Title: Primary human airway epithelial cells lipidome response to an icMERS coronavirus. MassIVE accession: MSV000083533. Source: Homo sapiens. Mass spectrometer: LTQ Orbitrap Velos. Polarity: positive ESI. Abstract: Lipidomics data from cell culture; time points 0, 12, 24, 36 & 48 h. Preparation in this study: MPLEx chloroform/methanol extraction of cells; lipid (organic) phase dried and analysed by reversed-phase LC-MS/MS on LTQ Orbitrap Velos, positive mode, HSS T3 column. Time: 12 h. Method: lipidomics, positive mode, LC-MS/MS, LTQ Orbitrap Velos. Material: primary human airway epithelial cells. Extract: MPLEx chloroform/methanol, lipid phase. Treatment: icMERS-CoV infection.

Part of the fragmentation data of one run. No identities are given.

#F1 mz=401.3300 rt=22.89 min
382.3515 (int. 100), 383.3294 (int. 59), 246.2165 (int. 12), 245.2340 (int. 7), 326.3134 (int. 4), 247.2405 (int. 3), 381.4691 (int. 3), 297.1184 (int. 2)

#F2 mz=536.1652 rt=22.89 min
299.0616 (int. 100), 149.0448 (int. 61), 281.0511 (int. 49), 344.9761 (int. 33), 167.0554 (int. 21), 415.0362 (int. 16), 359.0284 (int. 13), 221.0841 (int. 10),
225.0429 (int. 8), 239.0949 (int. 7)

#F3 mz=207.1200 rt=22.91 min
207.1167 (int. 100), 91.0543 (int. 61), 129.0699 (int. 49), 179.0855 (int. 3), 178.0775 (int. 2)

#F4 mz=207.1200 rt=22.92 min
129.0844 (int. 100), 91.0428 (int. 31), 189.1394 (int. 12), 115.0596 (int. 4), 147.1434 (int. 3), 151.1450 (int. 3), 179.1671 (int. 3), 161.1922 (int. 2)

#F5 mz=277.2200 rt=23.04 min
203.1072 (int. 100), 259.2251 (int. 65), 165.0578 (int. 16), 111.1398 (int. 10), 135.0656 (int. 10), 151.1149 (int. 8), 149.1217 (int. 8), 137.1313 (int. 7),
146.1613 (int. 7), 193.1715 (int. 6)

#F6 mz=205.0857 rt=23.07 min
149.1308 (int. 100), 135.0205 (int. 58), 200.1360 (int. 25), 187.2155 (int. 21), 203.1366 (int. 16), 123.0995 (int. 14), 161.0590 (int. 9), 164.0366 (int. 8),
121.0879 (int. 7), 199.0811 (int. 5)

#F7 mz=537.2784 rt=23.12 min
400.2915 (int. 100), 521.2321 (int. 42), 399.2874 (int. 34), 296.1800 (int. 31), 520.4154 (int. 28), 295.1829 (int. 21), 505.1563 (int. 17), 418.2725 (int. 15),
193.1207 (int. 14), 298.1923 (int. 13)

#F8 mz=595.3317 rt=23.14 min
577.6682 (int. 100), 578.4012 (int. 84), 519.1272 (int. 30), 537.5014 (int. 25), 535.5626 (int. 21), 511.4759 (int. 19), 586.4847 (int. 18), 539.3366 (int. 17),
476.5417 (int. 16), 559.2891 (int. 15)

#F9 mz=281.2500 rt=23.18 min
263.2782 (int. 100), 235.2882 (int. 53), 245.2849 (int. 24), 207.1971 (int. 16), 264.2898 (int. 12), 183.1115 (int. 10), 197.1325 (int. 10), 151.1507 (int. 9),
165.1627 (int. 9), 211.1914 (int. 9)

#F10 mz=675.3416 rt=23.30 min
184.0732 (int. 100), 105.0334 (int. 33), 675.3329 (int. 15), 221.0960 (int. 6), 185.0771 (int. 4), 124.9992 (int. 3), 133.0854 (int. 3), 95.0857 (int. 3),
140.1436 (int. 3), 224.0207 (int. 2)

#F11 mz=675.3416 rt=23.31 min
657.4690 (int. 100), 351.1696 (int. 40), 221.0773 (int. 40), 615.5760 (int. 35), 183.9979 (int. 31), 656.6513 (int. 20), 658.5131 (int. 18), 223.1150 (int. 18),
539.4821 (int. 17), 249.1075 (int. 16)

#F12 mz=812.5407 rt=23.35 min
725.6200 (int. 100), 605.6019 (int. 90), 207.9068 (int. 80), 627.7070 (int. 60), 714.7615 (int. 39), 183.9765 (int. 10), 454.3024 (int. 7), 794.6498 (int. 7),
645.7126 (int. 5), 795.6542 (int. 3)

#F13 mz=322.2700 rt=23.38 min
304.3574 (int. 100), 303.2693 (int. 37), 244.2370 (int. 34), 305.2652 (int. 24), 210.2014 (int. 20), 217.1559 (int. 15), 218.2144 (int. 14), 223.2713 (int. 14),
224.2121 (int. 13), 238.0515 (int. 13)

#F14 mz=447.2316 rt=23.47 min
327.1687 (int. 100), 429.3102 (int. 56), 309.1963 (int. 32), 253.1256 (int. 32), 325.1829 (int. 25), 353.2110 (int. 17), 231.1413 (int. 14), 193.1137 (int. 11),
431.1411 (int. 11), 117.0234 (int. 8)

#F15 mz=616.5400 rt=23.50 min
503.4981 (int. 100), 504.4550 (int. 33), 476.5020 (int. 27), 502.5474 (int. 26), 477.4930 (int. 10), 461.5134 (int. 7), 475.5316 (int. 5), 460.4866 (int. 4),
140.1118 (int. 3), 600.6174 (int. 2)

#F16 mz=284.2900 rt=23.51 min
266.2979 (int. 100), 256.3108 (int. 31), 267.2662 (int. 27), 248.2803 (int. 22), 224.2093 (int. 16), 265.3169 (int. 16), 109.1076 (int. 11), 249.3110 (int. 9),
97.0597 (int. 8), 111.1475 (int. 8)

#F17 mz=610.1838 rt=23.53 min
355.0696 (int. 100), 285.0095 (int. 28), 221.0841 (int. 24), 299.0616 (int. 22), 239.0948 (int. 17), 149.0448 (int. 16), 281.0511 (int. 12), 400.9844 (int. 10),
415.0361 (int. 10), 418.9949 (int. 8)

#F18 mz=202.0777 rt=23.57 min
185.1528 (int. 100), 142.1299 (int. 76), 141.0832 (int. 62), 160.0802 (int. 29), 158.1450 (int. 18), 167.1972 (int. 9), 173.0814 (int. 7), 169.1089 (int. 5),
132.1476 (int. 4), 143.1482 (int. 3)

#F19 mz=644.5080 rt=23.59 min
532.4557 (int. 100), 489.4112 (int. 16), 490.4400 (int. 9), 627.5215 (int. 8), 626.5032 (int. 6), 586.3483 (int. 5), 377.3342 (int. 5), 533.3930 (int. 3),
558.5947 (int. 3), 531.5285 (int. 2)

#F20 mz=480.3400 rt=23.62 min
462.4265 (int. 100), 339.3311 (int. 67), 104.0906 (int. 19), 463.4084 (int. 16), 240.1165 (int. 15), 181.0990 (int. 9), 461.5289 (int. 8), 421.4634 (int. 4),
255.1819 (int. 4), 184.0324 (int. 4)

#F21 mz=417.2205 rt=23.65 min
399.3165 (int. 100), 223.1228 (int. 81), 207.1077 (int. 40), 233.1509 (int. 30), 311.2397 (int. 30), 117.0431 (int. 28), 381.3746 (int. 23), 295.1830 (int. 23),
339.1894 (int. 23), 321.2044 (int. 22)

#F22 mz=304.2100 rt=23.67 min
286.2630 (int. 100), 285.3218 (int. 48), 284.3017 (int. 9), 287.0522 (int. 3)

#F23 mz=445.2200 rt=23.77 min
307.2253 (int. 100), 325.2475 (int. 66), 427.3474 (int. 35), 429.1771 (int. 31), 327.2126 (int. 29), 389.2342 (int. 9), 323.2711 (int. 8), 326.1846 (int. 7),
367.2459 (int. 5), 426.4455 (int. 5)

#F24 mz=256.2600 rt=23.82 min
256.2635 (int. 100), 256.1124 (int. 21), 255.2882 (int. 4), 255.1376 (int. 3), 255.2325 (int. 2), 256.1438 (int. 2), 256.2199 (int. 1), 256.0250 (int. 1),
256.1962 (int. 1), 255.1940 (int. 1)

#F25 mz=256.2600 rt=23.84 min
238.2547 (int. 100), 239.2996 (int. 44), 214.1644 (int. 8), 198.2096 (int. 5), 221.2472 (int. 5), 122.9548 (int. 4), 84.0574 (int. 4), 162.2056 (int. 4),
241.2435 (int. 3), 200.2223 (int. 3)

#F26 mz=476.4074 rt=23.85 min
459.3519 (int. 100), 403.2743 (int. 38), 364.3288 (int. 29), 458.4951 (int. 21), 420.2347 (int. 8), 433.3284 (int. 5), 441.4325 (int. 4), 365.3217 (int. 3),
321.3480 (int. 3), 415.2107 (int. 3)

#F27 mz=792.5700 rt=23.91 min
607.6675 (int. 100), 606.6312 (int. 23), 605.6477 (int. 17), 774.6842 (int. 6), 775.5966 (int. 3), 749.5759 (int. 2), 774.0668 (int. 2), 608.6851 (int. 2),
694.5522 (int. 2)

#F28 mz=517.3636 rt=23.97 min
499.4195 (int. 100), 500.4717 (int. 31), 461.3138 (int. 24), 439.3700 (int. 22), 457.4354 (int. 20), 459.3281 (int. 15), 413.3679 (int. 14), 446.0322 (int. 13),
481.3754 (int. 13), 383.2836 (int. 10)

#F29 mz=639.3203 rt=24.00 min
611.3897 (int. 100), 583.3339 (int. 27), 369.2128 (int. 11), 621.4250 (int. 5), 612.0700 (int. 5), 433.2031 (int. 4)

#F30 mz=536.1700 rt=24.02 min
519.1909 (int. 100), 518.4709 (int. 44), 503.1594 (int. 39), 281.0210 (int. 23), 395.3579 (int. 18), 394.3663 (int. 9), 517.4681 (int. 6), 184.0486 (int. 5),
393.4167 (int. 3), 475.3528 (int. 3)

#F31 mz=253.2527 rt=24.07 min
235.1897 (int. 100), 109.1282 (int. 30), 95.0776 (int. 25), 123.1146 (int. 21), 151.1467 (int. 20), 83.0861 (int. 17), 211.1378 (int. 17), 137.1231 (int. 15),
111.0535 (int. 14), 97.1231 (int. 14)

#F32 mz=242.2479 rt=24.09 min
224.2228 (int. 100), 225.1981 (int. 45), 185.0931 (int. 38), 182.1930 (int. 37), 57.0790 (int. 13), 111.1115 (int. 12), 165.2004 (int. 10), 214.2556 (int. 10),
85.0004 (int. 10), 198.0007 (int. 10)

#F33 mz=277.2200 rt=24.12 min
175.1340 (int. 100), 259.2351 (int. 37), 163.1013 (int. 17), 111.0936 (int. 13), 146.1235 (int. 10), 135.0986 (int. 10), 203.0807 (int. 9), 149.0719 (int. 8),
151.1221 (int. 7), 137.0776 (int. 7)

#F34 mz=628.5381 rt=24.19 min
583.5167 (int. 100), 628.5386 (int. 27), 460.4119 (int. 26)

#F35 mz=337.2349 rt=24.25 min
319.2939 (int. 100), 259.1506 (int. 30), 263.2095 (int. 15), 301.2723 (int. 15), 233.2101 (int. 13), 320.2045 (int. 9), 123.1040 (int. 8), 205.2052 (int. 7),
253.2358 (int. 7), 219.1727 (int. 7)

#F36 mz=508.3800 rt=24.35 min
447.2961 (int. 100), 367.3118 (int. 40), 490.3262 (int. 13), 104.0698 (int. 10), 167.9608 (int. 6), 491.3077 (int. 5), 421.4389 (int. 4), 448.4358 (int. 4),
476.4432 (int. 2)

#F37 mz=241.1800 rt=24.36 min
185.1517 (int. 100), 223.1950 (int. 67), 100.1296 (int. 11), 224.1117 (int. 9), 167.2170 (int. 6), 185.9072 (int. 5), 213.2669 (int. 5), 199.1770 (int. 4),
97.1364 (int. 3), 183.2266 (int. 3)

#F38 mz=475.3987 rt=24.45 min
363.2884 (int. 100), 419.2518 (int. 31), 457.2594 (int. 26), 321.2709 (int. 25), 460.4128 (int. 20), 403.3839 (int. 9), 364.2658 (int. 6), 209.1287 (int. 5),
439.4164 (int. 4), 458.3498 (int. 4)

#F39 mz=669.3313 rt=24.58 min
639.3959 (int. 100), 613.3275 (int. 31), 583.4307 (int. 13), 433.1967 (int. 8), 651.4683 (int. 5), 387.2040 (int. 2)

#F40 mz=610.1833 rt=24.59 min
355.0695 (int. 100), 285.0094 (int. 25), 299.0614 (int. 23), 221.0839 (int. 22), 292.2017 (int. 20), 239.0945 (int. 17), 149.0447 (int. 15), 281.0508 (int. 11),
415.0361 (int. 10), 400.9843 (int. 9)

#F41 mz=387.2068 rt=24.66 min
369.3135 (int. 100), 331.2147 (int. 84), 370.3104 (int. 54), 309.2225 (int. 45), 368.4155 (int. 28), 267.2577 (int. 14), 329.3669 (int. 12), 359.3846 (int. 11),
233.2204 (int. 11), 255.2108 (int. 10)

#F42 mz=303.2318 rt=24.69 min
201.1603 (int. 100), 202.1466 (int. 77), 286.3190 (int. 68), 219.1699 (int. 10), 220.2703 (int. 10), 174.1336 (int. 3), 173.1706 (int. 3), 203.0093 (int. 3),
192.1177 (int. 2)

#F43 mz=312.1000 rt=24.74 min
294.3262 (int. 100), 234.2057 (int. 9), 281.3150 (int. 6), 295.3058 (int. 5), 233.2122 (int. 5), 208.1021 (int. 4), 280.2926 (int. 4), 105.0890 (int. 3),
220.2448 (int. 3), 207.2260 (int. 3)

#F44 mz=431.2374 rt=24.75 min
227.1595 (int. 100), 413.3029 (int. 68), 311.2133 (int. 53), 207.0949 (int. 40), 320.9802 (int. 39), 309.1939 (int. 30), 353.3285 (int. 15), 318.9764 (int. 15),
193.1406 (int. 14), 117.1231 (int. 14)

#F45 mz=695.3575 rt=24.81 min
677.5274 (int. 100), 639.4096 (int. 78), 678.4539 (int. 42), 597.6918 (int. 31), 676.6446 (int. 28), 621.3363 (int. 21), 635.5715 (int. 19), 637.6300 (int. 14),
659.5862 (int. 14), 184.0523 (int. 13)

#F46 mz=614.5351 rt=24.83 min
502.4621 (int. 100), 475.4641 (int. 29), 501.5580 (int. 11), 503.4582 (int. 10), 460.4704 (int. 10), 597.5168 (int. 8), 596.4022 (int. 4), 415.2943 (int. 4),
140.1334 (int. 4), 599.5466 (int. 3)

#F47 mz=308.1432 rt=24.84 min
290.3004 (int. 100), 278.2983 (int. 90), 194.1856 (int. 30), 291.2330 (int. 21), 206.2506 (int. 19), 266.3163 (int. 17), 140.1476 (int. 12), 230.2770 (int. 11),
222.2204 (int. 10), 141.1667 (int. 9)

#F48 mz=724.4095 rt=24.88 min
625.7747 (int. 100), 706.6016 (int. 85), 626.6383 (int. 54), 705.5901 (int. 46), 675.6538 (int. 42), 690.6937 (int. 41), 692.6199 (int. 33), 707.5272 (int. 32),
637.5601 (int. 26), 681.6774 (int. 23)

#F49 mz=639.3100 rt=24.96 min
583.2493 (int. 100), 527.1861 (int. 32), 582.2459 (int. 23), 639.3115 (int. 18), 526.1848 (int. 13), 394.0894 (int. 8), 395.0921 (int. 7), 393.0861 (int. 4),
337.0236 (int. 3), 338.0274 (int. 3)

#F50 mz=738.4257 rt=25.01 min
637.3030 (int. 100), 720.4358 (int. 97), 721.5157 (int. 47), 702.5073 (int. 29), 638.4524 (int. 22), 680.5236 (int. 19), 678.4934 (int. 17), 681.1830 (int. 16),
700.7169 (int. 16), 679.6687 (int. 15)

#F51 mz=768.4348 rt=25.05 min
750.7288 (int. 100), 751.6724 (int. 63), 627.7261 (int. 61), 709.6239 (int. 48), 710.8868 (int. 39), 708.6149 (int. 32), 659.5582 (int. 28), 749.8729 (int. 25),
670.5757 (int. 25), 759.2471 (int. 22)

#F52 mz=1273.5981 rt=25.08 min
637.3447 (int. 100), 581.3143 (int. 40), 525.2433 (int. 13), 638.0997 (int. 4), 469.2266 (int. 3)

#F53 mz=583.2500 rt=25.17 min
526.1843 (int. 100), 583.2498 (int. 62), 394.0899 (int. 56), 527.1870 (int. 49), 337.0240 (int. 43), 393.0865 (int. 43), 338.0274 (int. 34), 470.1215 (int. 27),
395.0922 (int. 20), 525.1810 (int. 13)

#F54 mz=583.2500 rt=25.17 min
526.3604 (int. 100), 525.7455 (int. 47), 527.1235 (int. 28), 470.2977 (int. 4)

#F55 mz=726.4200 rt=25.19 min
637.3881 (int. 100), 666.6351 (int. 69), 627.7556 (int. 52), 708.5490 (int. 46), 692.6100 (int. 36), 628.7650 (int. 30), 709.5260 (int. 27), 667.6166 (int. 26),
699.4570 (int. 24), 677.6235 (int. 22)

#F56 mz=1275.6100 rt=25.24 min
638.3961 (int. 100), 637.4229 (int. 76), 639.4261 (int. 62), 582.3141 (int. 52), 581.3854 (int. 28), 583.4576 (int. 17), 526.3134 (int. 14), 525.3505 (int. 10),
527.2484 (int. 7), 470.3813 (int. 3)

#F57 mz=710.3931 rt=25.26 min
637.3815 (int. 100), 692.5055 (int. 13), 595.5057 (int. 13), 525.5853 (int. 6), 691.5475 (int. 5), 693.4493 (int. 5), 622.5688 (int. 5), 654.4370 (int. 4),
653.4642 (int. 4), 652.5736 (int. 4)

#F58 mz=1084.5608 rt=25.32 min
1067.6531 (int. 100), 1056.1206 (int. 67), 659.5145 (int. 50), 657.5773 (int. 47), 1047.8748 (int. 47), 952.6102 (int. 46), 638.1143 (int. 40), 933.6893 (int. 39),
447.1454 (int. 36), 1009.7892 (int. 35)

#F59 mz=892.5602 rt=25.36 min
581.2424 (int. 100), 637.3047 (int. 39), 525.1780 (int. 25), 256.2639 (int. 14), 393.0865 (int. 6), 207.9976 (int. 5), 660.2953 (int. 3), 526.1592 (int. 3),
179.1801 (int. 2), 690.0284 (int. 2)

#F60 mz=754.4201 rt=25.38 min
695.6377 (int. 100), 736.6364 (int. 77), 737.4226 (int. 32), 694.6100 (int. 32), 364.3875 (int. 32), 390.4093 (int. 29), 391.4558 (int. 20), 549.4529 (int. 15),
392.4546 (int. 15), 699.4020 (int. 14)

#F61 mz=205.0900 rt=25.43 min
149.1416 (int. 100), 187.2369 (int. 80), 135.0533 (int. 60), 188.2000 (int. 41), 197.1735 (int. 24), 149.9055 (int. 23), 201.1941 (int. 11), 139.0565 (int. 9),
200.1372 (int. 9), 147.0553 (int. 9)

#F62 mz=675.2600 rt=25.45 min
657.5571 (int. 100), 658.6004 (int. 79), 184.1292 (int. 32), 656.6900 (int. 26), 615.4393 (int. 20), 619.4731 (int. 15), 335.2259 (int. 14), 666.5652 (int. 12),
308.2588 (int. 11), 638.3444 (int. 11)

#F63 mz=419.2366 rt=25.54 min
297.1522 (int. 100), 221.1041 (int. 55), 117.0549 (int. 29), 193.0676 (int. 17), 401.3751 (int. 11), 219.0855 (int. 8), 297.7720 (int. 4), 181.0453 (int. 4),
323.1517 (int. 3), 341.1828 (int. 2)

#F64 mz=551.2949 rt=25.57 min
431.2803 (int. 100), 223.1111 (int. 51), 533.4592 (int. 27), 411.2744 (int. 23), 207.1217 (int. 20), 413.2777 (int. 19), 184.0594 (int. 13), 221.1512 (int. 11),
335.2106 (int. 11), 193.1047 (int. 11)

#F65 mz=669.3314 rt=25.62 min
613.2694 (int. 100), 369.1826 (int. 98), 557.2068 (int. 53), 669.3317 (int. 51), 313.1201 (int. 27), 181.0260 (int. 17), 283.1093 (int. 11), 245.0937 (int. 8),
339.1723 (int. 4), 501.1434 (int. 4)

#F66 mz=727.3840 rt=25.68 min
669.4476 (int. 100), 670.4142 (int. 76), 546.5112 (int. 17), 390.4039 (int. 14), 652.4010 (int. 13), 668.7938 (int. 9), 710.6172 (int. 6), 339.3203 (int. 3),
709.6815 (int. 3), 630.7367 (int. 2)

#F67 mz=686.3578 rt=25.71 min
669.5464 (int. 100), 571.5065 (int. 23), 431.1258 (int. 18), 546.3984 (int. 12), 668.6501 (int. 10), 569.5104 (int. 10), 429.1044 (int. 8), 430.1378 (int. 4),
355.0565 (int. 3), 459.3267 (int. 3)

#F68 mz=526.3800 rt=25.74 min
508.4344 (int. 100), 470.1693 (int. 25), 507.4544 (int. 24), 509.3783 (int. 17), 184.0374 (int. 13), 185.0043 (int. 6), 469.0883 (int. 5), 506.4506 (int. 4),
186.0529 (int. 4)

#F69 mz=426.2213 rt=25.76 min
409.3339 (int. 100), 408.3544 (int. 83), 368.3666 (int. 47), 407.4201 (int. 45), 391.3808 (int. 23), 319.1810 (int. 22), 232.1165 (int. 21), 369.3003 (int. 18),
370.3070 (int. 17), 380.3290 (int. 15)

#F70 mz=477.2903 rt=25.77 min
459.3701 (int. 100), 421.2485 (int. 40), 373.2306 (int. 39), 357.2748 (int. 34), 460.3978 (int. 32), 458.4371 (int. 17), 419.4376 (int. 14), 431.3954 (int. 13),
417.4756 (int. 10), 255.1612 (int. 9)

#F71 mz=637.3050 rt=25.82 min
581.2421 (int. 100), 525.1802 (int. 35), 393.0859 (int. 15), 637.3043 (int. 14), 337.0234 (int. 6), 469.1169 (int. 4)

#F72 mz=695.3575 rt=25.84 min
356.1809 (int. 100), 677.6588 (int. 81), 357.2277 (int. 63), 676.5601 (int. 52), 184.1246 (int. 16), 597.5834 (int. 15), 635.5944 (int. 15), 637.5941 (int. 11),
678.6537 (int. 9), 686.4393 (int. 9)

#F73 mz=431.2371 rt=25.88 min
311.2224 (int. 100), 413.3438 (int. 92), 233.1687 (int. 47), 205.1115 (int. 34), 237.1514 (int. 31), 320.9536 (int. 29), 117.0596 (int. 29), 335.2335 (int. 25),
309.2320 (int. 24), 353.2350 (int. 23)

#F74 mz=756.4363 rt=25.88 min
184.0733 (int. 100), 669.3312 (int. 10), 146.9815 (int. 9), 613.2700 (int. 8), 104.1073 (int. 4), 487.2736 (int. 4), 573.4843 (int. 4), 283.2622 (int. 3),
551.5006 (int. 2), 117.0695 (int. 2)

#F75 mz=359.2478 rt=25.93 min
341.3054 (int. 100), 342.1622 (int. 17), 239.2922 (int. 16), 233.2076 (int. 14), 303.2260 (int. 11), 323.2964 (int. 11), 317.2835 (int. 10), 285.3381 (int. 9),
271.1823 (int. 9), 299.2920 (int. 9)

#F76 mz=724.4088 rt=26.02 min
184.0733 (int. 100), 146.9821 (int. 21), 541.3867 (int. 19), 603.5317 (int. 16), 104.1071 (int. 14), 604.5362 (int. 13), 637.3361 (int. 12), 626.5217 (int. 11),
120.9661 (int. 11), 625.5038 (int. 8)

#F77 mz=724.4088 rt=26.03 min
625.6720 (int. 100), 706.5588 (int. 83), 626.6423 (int. 61), 707.5964 (int. 36), 665.5323 (int. 30), 599.6613 (int. 27), 604.5931 (int. 23), 666.4857 (int. 22),
637.4189 (int. 16), 546.5265 (int. 16)

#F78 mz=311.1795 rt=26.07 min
233.1909 (int. 100), 205.1415 (int. 23), 105.0913 (int. 16), 181.1161 (int. 13), 167.1141 (int. 10), 207.1468 (int. 9), 219.1750 (int. 8), 193.1280 (int. 5),
293.3105 (int. 5), 195.1336 (int. 3)

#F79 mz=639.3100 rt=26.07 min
583.2490 (int. 100), 527.1861 (int. 29), 582.2460 (int. 20), 639.3115 (int. 17), 526.1838 (int. 13), 394.0893 (int. 8), 395.0917 (int. 6), 393.0858 (int. 4),
337.0229 (int. 3), 117.0698 (int. 3)

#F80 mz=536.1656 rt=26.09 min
299.0617 (int. 100), 281.0511 (int. 50), 149.0449 (int. 44), 415.0364 (int. 43), 117.0699 (int. 20), 344.9762 (int. 19), 167.0554 (int. 18), 359.0285 (int. 14),
223.0635 (int. 10), 221.0842 (int. 9)

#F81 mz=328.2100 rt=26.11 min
267.2683 (int. 100), 310.3107 (int. 25), 328.2055 (int. 13), 105.0335 (int. 6), 91.0542 (int. 5), 105.0696 (int. 4), 95.0855 (int. 3), 292.3005 (int. 2),
298.3100 (int. 2), 269.2744 (int. 2)

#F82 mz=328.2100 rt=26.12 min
267.2576 (int. 100), 310.3006 (int. 90), 311.2043 (int. 15), 210.1770 (int. 4), 268.2108 (int. 3), 208.0921 (int. 3), 222.1385 (int. 3), 300.3577 (int. 3)

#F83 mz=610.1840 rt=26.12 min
355.0700 (int. 100), 285.0097 (int. 27), 221.0843 (int. 24), 299.0619 (int. 23), 239.0949 (int. 18), 149.0449 (int. 15), 281.0512 (int. 12), 400.9851 (int. 10),
415.0363 (int. 9), 418.9959 (int. 8)

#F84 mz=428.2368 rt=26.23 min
232.1293 (int. 100), 309.2985 (int. 8), 234.1322 (int. 7), 410.3795 (int. 7), 369.4226 (int. 4), 232.9943 (int. 4), 411.3246 (int. 3)

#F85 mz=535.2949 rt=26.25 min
517.4690 (int. 100), 526.9163 (int. 38), 341.2030 (int. 34), 415.2995 (int. 32), 327.2545 (int. 27), 279.3065 (int. 26), 117.0714 (int. 25), 489.4416 (int. 20),
237.0921 (int. 18), 518.5474 (int. 18)

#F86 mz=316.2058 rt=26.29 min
298.2989 (int. 100), 117.0326 (int. 32), 118.0876 (int. 22), 242.1378 (int. 16), 299.2598 (int. 16), 260.2443 (int. 16), 241.2736 (int. 9), 297.3492 (int. 9),
194.1516 (int. 6), 280.2450 (int. 6)

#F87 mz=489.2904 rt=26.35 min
433.3095 (int. 100), 471.4413 (int. 63), 431.4576 (int. 13), 415.3377 (int. 12), 472.3294 (int. 11), 369.4235 (int. 7), 401.2466 (int. 6), 398.2925 (int. 5),
377.2500 (int. 5), 428.3908 (int. 4)

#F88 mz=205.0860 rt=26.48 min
149.0165 (int. 100), 187.1831 (int. 94), 163.1340 (int. 93), 135.1046 (int. 52), 177.2076 (int. 50), 161.0787 (int. 36), 203.2300 (int. 34), 188.1655 (int. 25),
197.0766 (int. 22), 119.0703 (int. 20)

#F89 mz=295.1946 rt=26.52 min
277.2211 (int. 100), 217.1016 (int. 45), 263.2042 (int. 16), 259.3123 (int. 14), 179.1764 (int. 12), 111.1351 (int. 10), 249.3023 (int. 10), 167.0973 (int. 9),
137.1133 (int. 8), 155.1444 (int. 8)

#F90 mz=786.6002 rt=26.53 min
183.9982 (int. 100), 601.5801 (int. 21), 768.5874 (int. 12), 769.4316 (int. 6), 522.4713 (int. 5), 504.4395 (int. 3), 727.6008 (int. 3), 184.9013 (int. 3),
726.5549 (int. 3)

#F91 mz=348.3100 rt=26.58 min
330.3049 (int. 100), 318.3048 (int. 56), 331.2630 (int. 50), 263.2441 (int. 24), 126.0397 (int. 24), 245.2112 (int. 18), 312.3348 (int. 14), 313.2536 (int. 13),
152.1172 (int. 11), 320.3246 (int. 10)

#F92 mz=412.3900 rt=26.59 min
394.3064 (int. 100), 395.3664 (int. 43), 371.3185 (int. 18), 335.4110 (int. 11), 367.4068 (int. 11), 309.2322 (int. 10), 354.4217 (int. 10), 370.3874 (int. 10),
334.2698 (int. 9), 380.4094 (int. 9)

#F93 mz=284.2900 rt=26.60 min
255.3087 (int. 100), 266.2806 (int. 95), 267.2449 (int. 41), 248.2804 (int. 40), 249.2915 (int. 17), 186.2037 (int. 12), 224.2314 (int. 7), 256.3001 (int. 4),
137.1272 (int. 3), 227.2706 (int. 3)

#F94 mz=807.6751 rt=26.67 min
551.4989 (int. 100), 789.6953 (int. 98), 748.6487 (int. 77), 720.6104 (int. 25), 709.6715 (int. 18), 749.6405 (int. 17), 622.6998 (int. 17), 747.6407 (int. 16),
702.7173 (int. 15), 719.5760 (int. 14)

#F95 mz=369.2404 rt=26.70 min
351.2977 (int. 100), 350.3553 (int. 26), 295.2777 (int. 20), 310.2038 (int. 16), 327.3571 (int. 16), 333.3366 (int. 14), 309.3180 (int. 13), 313.2876 (int. 11),
291.1510 (int. 9), 352.3225 (int. 8)

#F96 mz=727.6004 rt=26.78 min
544.4035 (int. 100), 543.4950 (int. 62), 146.9815 (int. 49), 184.0731 (int. 44), 544.4992 (int. 35), 543.4018 (int. 25), 668.4966 (int. 25), 667.4849 (int. 25),
117.0698 (int. 21), 351.1329 (int. 18)

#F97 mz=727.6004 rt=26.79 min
667.6921 (int. 100), 668.5895 (int. 87), 709.6060 (int. 61), 628.6306 (int. 40), 669.5608 (int. 37), 629.7085 (int. 22), 710.5587 (int. 18), 607.5148 (int. 18),
691.6506 (int. 14), 666.8638 (int. 11)

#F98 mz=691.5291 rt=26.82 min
379.3057 (int. 100), 435.4174 (int. 41), 453.3867 (int. 36), 378.3162 (int. 22), 673.6210 (int. 21), 380.3564 (int. 13), 573.6771 (int. 12), 674.6100 (int. 11),
656.5907 (int. 10), 184.1234 (int. 9)

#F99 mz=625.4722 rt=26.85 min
313.2051 (int. 100), 295.1943 (int. 77), 625.4720 (int. 28), 369.2311 (int. 17), 331.2151 (int. 9), 387.2401 (int. 4), 449.3766 (int. 3), 339.2205 (int. 3)

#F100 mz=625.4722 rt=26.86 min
295.1984 (int. 100), 369.2455 (int. 61), 449.4245 (int. 15), 607.5140 (int. 14), 505.3103 (int. 8), 387.2018 (int. 5), 313.1055 (int. 4), 351.2568 (int. 3),
569.4584 (int. 3), 503.4194 (int. 2)

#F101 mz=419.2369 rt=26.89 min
117.0029 (int. 100), 401.3287 (int. 51), 297.1576 (int. 44), 207.0928 (int. 21), 221.0839 (int. 18), 363.1843 (int. 12), 225.0849 (int. 11), 193.0367 (int. 10),
400.3792 (int. 7), 219.1620 (int. 7)

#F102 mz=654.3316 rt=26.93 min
637.4419 (int. 100), 636.6584 (int. 20), 635.7050 (int. 6), 598.4595 (int. 6), 597.7722 (int. 5), 623.6887 (int. 4), 624.7879 (int. 3), 596.6019 (int. 3)

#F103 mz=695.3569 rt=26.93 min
356.1044 (int. 100), 276.1382 (int. 59), 184.0731 (int. 50), 357.1077 (int. 40), 277.1422 (int. 34), 258.1276 (int. 14), 457.1888 (int. 8), 575.5047 (int. 6),
541.7127 (int. 6), 105.0335 (int. 5)

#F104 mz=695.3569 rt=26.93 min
677.5346 (int. 100), 676.6185 (int. 75), 276.1903 (int. 53), 356.1915 (int. 48), 365.3432 (int. 22), 571.6810 (int. 18), 597.6965 (int. 18), 277.1326 (int. 17),
357.2328 (int. 16), 678.4911 (int. 16)

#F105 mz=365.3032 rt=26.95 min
347.3138 (int. 100), 309.1916 (int. 16), 329.3186 (int. 15), 97.0459 (int. 15), 307.3306 (int. 13), 305.2299 (int. 12), 348.3137 (int. 12), 123.1142 (int. 9),
207.1331 (int. 8), 319.2283 (int. 8)

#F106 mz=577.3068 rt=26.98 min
559.4156 (int. 100), 558.4368 (int. 51), 184.0451 (int. 23), 457.2999 (int. 22), 455.3113 (int. 21), 560.4016 (int. 21), 536.5744 (int. 15), 517.4853 (int. 14),
459.4012 (int. 14), 321.2547 (int. 14)

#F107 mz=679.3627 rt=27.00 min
184.0574 (int. 100), 661.3535 (int. 30), 662.5752 (int. 11), 185.0416 (int. 9), 567.4117 (int. 9), 351.3273 (int. 9), 559.2047 (int. 6), 349.2985 (int. 5),
621.5334 (int. 5), 647.6086 (int. 4)

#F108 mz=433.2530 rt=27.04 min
235.1567 (int. 100), 311.1895 (int. 56), 415.3907 (int. 23), 131.0602 (int. 16), 193.1553 (int. 9), 321.0181 (int. 8), 117.0771 (int. 7), 313.2723 (int. 7),
355.2873 (int. 5), 309.2283 (int. 4)

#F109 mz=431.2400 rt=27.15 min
413.2523 (int. 100), 237.1029 (int. 91), 117.0476 (int. 86), 353.1922 (int. 49), 311.1884 (int. 36), 235.0680 (int. 35), 320.9198 (int. 35), 207.1673 (int. 34),
221.1117 (int. 32), 309.1563 (int. 30)

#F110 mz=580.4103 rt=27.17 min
496.4901 (int. 100), 524.4720 (int. 23), 525.3170 (int. 21), 562.4746 (int. 11), 497.4104 (int. 3), 301.3202 (int. 2), 478.5323 (int. 2)

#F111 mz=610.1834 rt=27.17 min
285.0096 (int. 100), 355.0696 (int. 97), 299.0617 (int. 52), 221.0841 (int. 47), 149.0448 (int. 45), 310.2821 (int. 42), 239.0948 (int. 33), 400.9846 (int. 25),
309.2787 (int. 24), 281.0511 (int. 24)

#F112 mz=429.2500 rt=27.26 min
373.2474 (int. 100), 341.0830 (int. 96), 411.3531 (int. 85), 318.9678 (int. 60), 369.4316 (int. 32), 309.2223 (int. 27), 325.2460 (int. 23), 207.1314 (int. 16),
351.3192 (int. 15), 372.2576 (int. 14)

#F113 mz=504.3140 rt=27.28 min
443.3155 (int. 100), 461.3009 (int. 85), 486.4099 (int. 60), 487.3932 (int. 41), 485.6589 (int. 12), 448.3568 (int. 11), 378.2781 (int. 10), 468.4495 (int. 9),
377.2509 (int. 9), 363.4210 (int. 8)

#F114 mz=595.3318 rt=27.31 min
577.4382 (int. 100), 578.2340 (int. 72), 539.3363 (int. 29), 457.3593 (int. 25), 537.4384 (int. 22), 535.5037 (int. 21), 519.4720 (int. 13), 341.2018 (int. 12),
550.4689 (int. 11), 521.4991 (int. 11)

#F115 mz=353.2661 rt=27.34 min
353.2660 (int. 100), 123.1168 (int. 12), 109.1012 (int. 12), 151.1482 (int. 11), 95.0856 (int. 9), 111.1169 (int. 8), 97.1013 (int. 7), 137.1324 (int. 7),
191.1797 (int. 4), 149.1326 (int. 3)

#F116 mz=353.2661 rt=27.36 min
335.3331 (int. 100), 317.3527 (int. 24), 151.1123 (int. 16), 193.2426 (int. 11), 165.1373 (int. 10), 123.0669 (int. 10), 309.2930 (int. 8), 233.1638 (int. 8),
191.1348 (int. 7), 109.0925 (int. 7)

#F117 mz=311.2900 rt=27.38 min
293.2031 (int. 100), 275.3303 (int. 60), 233.1181 (int. 34), 191.1166 (int. 31), 149.1566 (int. 21), 205.1903 (int. 13), 207.1048 (int. 11), 151.1853 (int. 11),
97.0216 (int. 10), 109.0817 (int. 10)

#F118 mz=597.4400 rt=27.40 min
580.4854 (int. 100), 579.4393 (int. 54), 367.4063 (int. 11), 539.4590 (int. 10), 521.6369 (int. 5), 541.3214 (int. 5), 477.3833 (int. 5), 537.5435 (int. 5),
493.4609 (int. 4), 565.4354 (int. 4)
